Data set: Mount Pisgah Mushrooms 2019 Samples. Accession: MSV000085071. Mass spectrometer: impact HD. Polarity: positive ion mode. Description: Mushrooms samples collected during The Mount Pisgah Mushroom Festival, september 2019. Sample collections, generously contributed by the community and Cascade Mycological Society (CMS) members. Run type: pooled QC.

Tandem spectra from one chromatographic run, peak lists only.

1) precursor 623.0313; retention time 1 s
strong (>30%): 540.003 623.032
medium (5-30%): 331.945 393.963 413.971 415.966 455.982 475.989 477.987 558.015

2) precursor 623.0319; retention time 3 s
strong (>30%): 540.004 623.032
medium (5-30%): 331.944 393.964 413.971 415.967 455.982 475.990 477.986 558.014

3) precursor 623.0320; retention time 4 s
strong (>30%): 477.985 540.003 623.032
medium (5-30%): 393.964 413.971 415.968 455.983 475.990 541.008 558.015

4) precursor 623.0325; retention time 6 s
strong (>30%): 477.985 540.004 623.032
medium (5-30%): 393.964 413.973 415.967 455.982 475.990 541.005 558.015

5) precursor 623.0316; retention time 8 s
strong (>30%): 477.986 540.005 623.031
medium (5-30%): 393.964 413.971 415.968 455.984 475.989 541.008 558.015

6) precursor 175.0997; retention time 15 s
strong (>30%): 70.034 90.876 92.874
medium (5-30%): 84.053 103.983 108.887 121.996 130.074 131.906 133.903

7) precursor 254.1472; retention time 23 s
strong (>30%): 195.095
medium (5-30%): 98.036 125.047 167.097 190.996 194.111 196.099 227.017 230.995 254.148

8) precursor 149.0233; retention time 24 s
strong (>30%): 114.978 132.990
medium (5-30%): 60.978 73.017 74.996 91.031 93.011 120.954 133.991 138.964

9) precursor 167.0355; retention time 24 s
strong (>30%): 132.990 151.003
medium (5-30%): 74.996 84.932 114.978 120.056 133.993 149.024 152.003 167.037

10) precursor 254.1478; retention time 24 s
strong (>30%): 195.096
medium (5-30%): 98.034 125.047 167.098 194.111 196.097 227.019 230.994 254.147
weak (<5%): 209.004

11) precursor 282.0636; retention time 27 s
strong (>30%): 182.042 210.039 238.071 282.062
medium (5-30%): 97.074 210.075 211.042 211.079 239.075
weak (<5%): 94.051

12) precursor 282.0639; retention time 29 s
strong (>30%): 210.038 210.074 238.072 282.063
medium (5-30%): 182.043 239.075
weak (<5%): 105.045 183.042 211.041 211.080

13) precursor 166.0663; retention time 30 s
strong (>30%): 103.028 120.057
medium (5-30%): 77.010 91.027 104.033 121.058
weak (<5%): 79.026 93.042 105.021 107.022

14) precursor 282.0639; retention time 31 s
strong (>30%): 210.039 210.075 238.071
medium (5-30%): 182.042 239.074 282.063
weak (<5%): 183.044 211.042 211.080 240.078

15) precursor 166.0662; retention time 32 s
strong (>30%): 103.028 120.057
medium (5-30%): 77.011 84.931 91.026 93.043 104.032 105.020 118.041 121.061

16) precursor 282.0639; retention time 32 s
strong (>30%): 210.038 210.075 238.071 282.064
medium (5-30%): 182.041 239.074
weak (<5%): 95.059 183.046 211.078 240.074

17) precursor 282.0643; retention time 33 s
strong (>30%): 182.042 210.039 210.075 238.072 282.064
medium (5-30%): 211.043 239.072
weak (<5%): 183.046 194.043 211.078

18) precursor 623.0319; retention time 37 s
strong (>30%): 477.986 540.004 623.032
medium (5-30%): 331.945 393.964 413.972 415.967 455.983 475.990 558.015

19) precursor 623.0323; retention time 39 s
strong (>30%): 540.004 623.032
medium (5-30%): 393.964 413.971 415.967 455.984 475.990 477.986 541.008 558.015

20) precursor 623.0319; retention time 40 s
strong (>30%): 477.985 540.003 623.032
medium (5-30%): 393.964 413.969 415.968 455.983 475.988 541.007 558.015

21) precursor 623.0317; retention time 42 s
strong (>30%): 540.004 623.032
medium (5-30%): 331.944 393.964 413.971 415.968 455.982 475.989 477.986 558.015

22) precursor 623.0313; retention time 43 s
strong (>30%): 477.985 540.004 623.032
medium (5-30%): 393.965 413.969 415.967 455.983 475.989 541.006 558.015

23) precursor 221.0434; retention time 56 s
strong (>30%): 108.043 185.064 186.071
medium (5-30%): 107.035 159.058 168.034 169.042 187.074 221.045
weak (<5%): 170.050

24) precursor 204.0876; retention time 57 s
strong (>30%): 176.087
medium (5-30%): 115.029 118.042 146.040 148.053 158.096 170.041 175.079 177.092 204.087

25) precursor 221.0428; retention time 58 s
strong (>30%): 108.042 185.064 186.071
medium (5-30%): 81.028 107.035 109.044 158.049 170.053 187.075 221.043

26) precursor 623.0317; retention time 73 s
strong (>30%): 477.985 540.004 623.031
medium (5-30%): 393.964 413.970 415.967 455.983 475.989 541.005 558.015

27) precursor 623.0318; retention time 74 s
strong (>30%): 477.984 540.004 623.032
medium (5-30%): 393.965 413.970 415.967 455.984 475.990 541.004 558.014

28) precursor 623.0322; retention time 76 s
strong (>30%): 477.985 540.003 623.031
medium (5-30%): 393.964 413.972 415.967 455.984 475.989 541.006 558.015

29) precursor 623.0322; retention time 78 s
strong (>30%): 477.986 540.003 623.032
medium (5-30%): 393.965 413.971 415.968 455.982 475.990 541.005 558.015

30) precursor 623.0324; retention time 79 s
strong (>30%): 477.986 540.003 623.032
medium (5-30%): 393.963 413.972 415.967 455.981 475.990 541.003 558.016

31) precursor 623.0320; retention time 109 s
strong (>30%): 477.985 540.004 623.032
medium (5-30%): 331.944 393.963 413.971 415.967 455.981 475.991 558.015

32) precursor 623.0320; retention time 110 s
strong (>30%): 477.987 540.004 623.033
medium (5-30%): 393.965 413.970 415.966 455.983 475.990 541.007 558.016

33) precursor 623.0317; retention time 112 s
strong (>30%): 540.005 623.032
medium (5-30%): 331.946 393.965 413.972 415.966 455.983 475.991 477.986 558.017

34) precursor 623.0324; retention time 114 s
strong (>30%): 477.986 540.004 623.032
medium (5-30%): 331.945 393.965 413.973 415.966 455.983 475.989 558.015

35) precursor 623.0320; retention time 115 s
strong (>30%): 477.984 540.004 623.032
medium (5-30%): 393.964 413.971 415.966 455.983 475.990 541.006 558.015

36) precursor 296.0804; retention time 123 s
strong (>30%): 296.081
medium (5-30%): 236.055 268.048 268.086
weak (<5%): 91.026 168.060 200.053 237.063 240.050 269.053

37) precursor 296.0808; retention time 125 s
strong (>30%): 236.057 296.080
medium (5-30%): 168.062 268.053
weak (<5%): 130.981 149.112 180.058 181.067 200.052 237.058

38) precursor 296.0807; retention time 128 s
strong (>30%): 296.080
medium (5-30%): 168.060 200.052 236.057 268.046
weak (<5%): 93.042 237.068 240.049

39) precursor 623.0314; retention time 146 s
strong (>30%): 540.004 623.032
medium (5-30%): 331.944 393.964 413.971 415.967 455.983 475.992 477.985 558.015

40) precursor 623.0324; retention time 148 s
strong (>30%): 540.004 623.032
medium (5-30%): 393.964 413.970 415.967 455.983 475.989 477.985 541.008 558.015

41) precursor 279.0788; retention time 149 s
strong (>30%): 92.022 108.019 124.063 155.990 186.015 204.027
medium (5-30%): 122.047 125.065 213.097 279.079

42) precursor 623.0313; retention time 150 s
strong (>30%): 477.985 540.003 558.015 623.032
medium (5-30%): 393.964 413.971 415.965 455.984 475.989 541.008

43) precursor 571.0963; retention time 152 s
strong (>30%): 301.062
medium (5-30%): 293.002 302.065
weak (<5%): 226.010 279.078 294.005 303.060

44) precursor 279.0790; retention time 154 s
strong (>30%): 92.022 108.019 124.063 155.991 186.015 204.027
medium (5-30%): 122.047 125.066 213.097 279.078

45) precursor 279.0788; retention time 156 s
strong (>30%): 92.022 108.019 124.063 155.990 186.015 204.027
medium (5-30%): 93.028 122.047 213.097 279.078

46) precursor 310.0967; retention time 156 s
strong (>30%): 238.071 310.097
medium (5-30%): 182.042 210.038 210.075 239.075 282.064
weak (<5%): 211.042 283.067

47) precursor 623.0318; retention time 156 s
strong (>30%): 477.986 540.004 623.032
medium (5-30%): 393.964 413.972 415.966 455.981 475.987 541.007 558.016

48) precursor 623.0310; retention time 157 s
strong (>30%): 477.985 540.003 623.032
medium (5-30%): 331.943 393.963 413.970 415.967 455.981 475.989 558.017

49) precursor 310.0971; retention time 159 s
strong (>30%): 210.039 238.072 282.064 310.097
medium (5-30%): 182.041 210.075 239.074 283.067
weak (<5%): 211.042 211.078

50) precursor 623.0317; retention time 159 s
strong (>30%): 477.985 540.003 623.032
medium (5-30%): 393.963 413.968 415.967 455.982 475.990 541.007 558.015

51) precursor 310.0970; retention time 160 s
strong (>30%): 210.039 238.071 282.064 310.097
medium (5-30%): 182.042 210.075 211.041 239.075 283.066
weak (<5%): 211.079

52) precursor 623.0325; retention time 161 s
strong (>30%): 540.004 623.032
medium (5-30%): 331.944 393.964 413.972 415.966 455.984 475.989 477.986 558.015

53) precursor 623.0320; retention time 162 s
strong (>30%): 477.986 540.003 623.032
medium (5-30%): 393.965 413.970 415.965 455.982 475.990 541.007 558.016

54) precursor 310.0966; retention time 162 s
strong (>30%): 210.038 238.071 282.064 310.096
medium (5-30%): 182.041 210.074 239.076 283.066
weak (<5%): 211.044 236.061

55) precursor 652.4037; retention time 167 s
strong (>30%): 244.115
medium (5-30%): 147.055 169.113 185.146 197.110 213.143 245.117 310.200 409.274 440.245

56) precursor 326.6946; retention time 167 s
strong (>30%): 147.055 169.113 185.147 244.114
medium (5-30%): 86.070 130.027 213.144 298.060 310.201 322.958

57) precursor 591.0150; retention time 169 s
strong (>30%): 306.992 308.989
medium (5-30%): 155.991 307.995
weak (<5%): 285.009 309.992 325.006 358.981 376.993

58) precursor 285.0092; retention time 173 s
strong (>30%): 92.022 108.019 155.990
medium (5-30%): 109.022 129.994
weak (<5%): 80.021 93.024 110.039 156.990 157.982

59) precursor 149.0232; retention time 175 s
strong (>30%): 74.997 114.978 132.990
medium (5-30%): 104.957 114.928 123.989 133.990

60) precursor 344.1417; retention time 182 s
strong (>30%): 198.073 298.096
medium (5-30%): 199.078 238.071 240.084 266.071 312.110 344.139
weak (<5%): 210.071 313.109
